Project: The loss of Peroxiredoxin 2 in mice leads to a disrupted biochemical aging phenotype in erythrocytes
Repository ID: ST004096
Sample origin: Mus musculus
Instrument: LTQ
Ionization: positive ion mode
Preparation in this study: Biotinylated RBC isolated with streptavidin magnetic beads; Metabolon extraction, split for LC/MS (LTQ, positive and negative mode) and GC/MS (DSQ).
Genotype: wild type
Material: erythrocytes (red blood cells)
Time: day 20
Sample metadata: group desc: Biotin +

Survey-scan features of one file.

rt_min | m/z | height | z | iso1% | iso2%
4.36 | 542.4 | 8.2e3 | - | - | -
4.37 | 557.5 | 1.0e4 | - | - | -
4.37 | 812.3 | 7.2e3 | - | - | -
4.38 | 552.5 | 1.9e4 | - | - | -
4.38 | 125.2 | 1.0e4 | - | - | -
4.38 | 375.2 | 1.0e4 | - | - | -
4.38 | 415.6 | 9.5e3 | - | - | -
4.38 | 686.0 | 7.1e3 | - | - | -
4.38 | 414.3 | 6.8e3 | - | - | -
4.38 | 534.1 | 6.2e3 | - | - | -
4.39 | 567.2 | 2.8e4 | 1 | 19 | -
4.39 | 117.2 | 1.6e4 | - | - | -
4.39 | 350.1 | 7.7e3 | - | - | -
4.39 | 572.1 | 6.6e3 | - | - | -
4.40 | 105.1 | 1.4e4 | - | - | -
4.40 | 571.5 | 9.2e3 | - | - | -
4.40 | 562.4 | 6.7e3 | - | - | -
4.40 | 453.4 | 6.5e3 | - | - | -
4.41 | 411.8 | 2.7e4 | - | - | -
4.41 | 811.2 | 1.2e4 | - | - | -
4.41 | 404.5 | 6.5e3 | - | - | -
4.41 | 581.8 | 2.0e4 | - | - | -
4.41 | 586.5 | 8.6e3 | - | - | -
4.42 | 382.1 | 5.1e4 | - | - | -
4.42 | 387.3 | 3.0e4 | - | - | -
4.42 | 222.1 | 2.3e4 | - | - | -
4.42 | 343.2 | 2.0e4 | - | - | -
4.42 | 390.4 | 1.5e4 | - | - | -
4.42 | 810.7 | 1.5e4 | - | - | -
4.42 | 346.1 | 1.2e4 | - | - | -
4.42 | 416.6 | 1.1e4 | - | - | -
4.42 | 348.1 | 1.1e4 | - | - | -
4.42 | 374.1 | 7.7e3 | - | - | -
4.43 | 338.1 | 3.7e4 | - | - | -
4.43 | 281.1 | 2.7e4 | - | - | -
4.43 | 303.1 | 1.5e4 | - | - | -
4.43 | 347.2 | 1.1e4 | - | - | -
4.43 | 442.3 | 6.9e3 | - | - | -
4.43 | 576.1 | 6.3e3 | - | - | -
4.43 | 596.4 | 1.4e4 | - | - | -
4.43 | 601.2 | 8.7e3 | - | - | -
4.43 | 336.1 | 8.4e3 | - | - | -
4.44 | 231.1 | 4.7e4 | - | - | -
4.44 | 337.1 | 1.3e4 | - | - | -
4.44 | 526.1 | 7.0e3 | - | - | -
4.45 | 611.1 | 1.5e4 | 1 | 25 | -
4.45 | 616.0 | 8.3e3 | - | - | -
4.45 | 466.1 | 7.6e3 | - | - | -
4.45 | 464.0 | 6.9e3 | - | - | -
4.46 | 431.3 | 3.0e4 | 1 | 41 | -
4.46 | 504.1 | 2.0e4 | - | - | -
4.46 | 412.7 | 9.7e3 | - | - | -
4.46 | 457.2 | 6.7e3 | - | - | -
4.46 | 487.0 | 6.3e3 | - | - | -
4.46 | 456.2 | 1.0e4 | - | - | -
4.46 | 365.0 | 9.4e3 | - | - | -
4.46 | 534.1 | 8.4e3 | - | - | -
4.46 | 360.3 | 8.3e3 | - | - | -
4.46 | 616.6 | 7.6e3 | - | - | -
4.46 | 614.4 | 6.5e3 | 1 | 64 | -
4.47 | 381.4 | 9.1e3 | - | - | -
4.48 | 175.0 | 5.3e4 | - | - | -
4.48 | 264.1 | 1.5e4 | - | - | -
4.48 | 640.6 | 1.5e4 | - | - | -
4.48 | 345.2 | 8.8e3 | - | - | -
4.48 | 220.1 | 3.9e4 | - | - | -
4.48 | 156.2 | 1.2e4 | - | - | -
4.48 | 416.4 | 9.2e3 | - | - | -
4.48 | 635.7 | 8.9e3 | 1 | 50 | -
4.48 | 404.4 | 8.4e3 | - | - | -
4.48 | 640.2 | 7.8e3 | 1 | 43 | -
4.49 | 192.1 | 2.8e4 | - | - | -
4.49 | 346.2 | 1.0e4 | - | - | -
4.49 | 406.2 | 7.8e3 | - | - | -
4.49 | 634.6 | 7.3e3 | - | - | -
4.49 | 810.4 | 7.2e3 | - | - | -
4.49 | 638.0 | 6.7e3 | - | - | -
4.50 | 403.2 | 1.4e4 | - | - | -
4.50 | 405.1 | 8.1e3 | - | - | -
4.51 | 425.1 | 3.0e4 | - | - | -
4.51 | 503.6 | 1.1e4 | - | - | -
4.51 | 670.2 | 7.5e3 | 1 | 62 | -
4.51 | 525.8 | 7.0e3 | - | - | -
4.51 | 429.5 | 6.7e3 | - | - | -
4.51 | 375.0 | 6.7e3 | - | - | -
4.51 | 420.2 | 4.3e4 | 1 | 24 | -
4.51 | 148.3 | 3.5e4 | - | - | -
4.51 | 445.9 | 8.4e3 | - | - | -
4.51 | 665.2 | 6.4e3 | - | - | -
4.52 | 411.2 | 4.0e4 | - | - | -
4.52 | 512.0 | 3.1e4 | 1 | 29 | -
4.52 | 484.0 | 2.2e4 | 1 | 40 | -
4.52 | 504.0 | 1.7e4 | 1 | 53 | -
4.52 | 498.3 | 1.4e4 | 1 | 29 | -
4.52 | 684.4 | 8.5e3 | - | - | -
4.52 | 669.7 | 7.8e3 | - | - | -
4.52 | 686.2 | 6.9e3 | - | - | -
4.53 | 514.2 | 1.9e4 | - | - | -
4.53 | 484.3 | 1.7e4 | - | - | -
4.53 | 517.7 | 9.5e3 | - | - | -
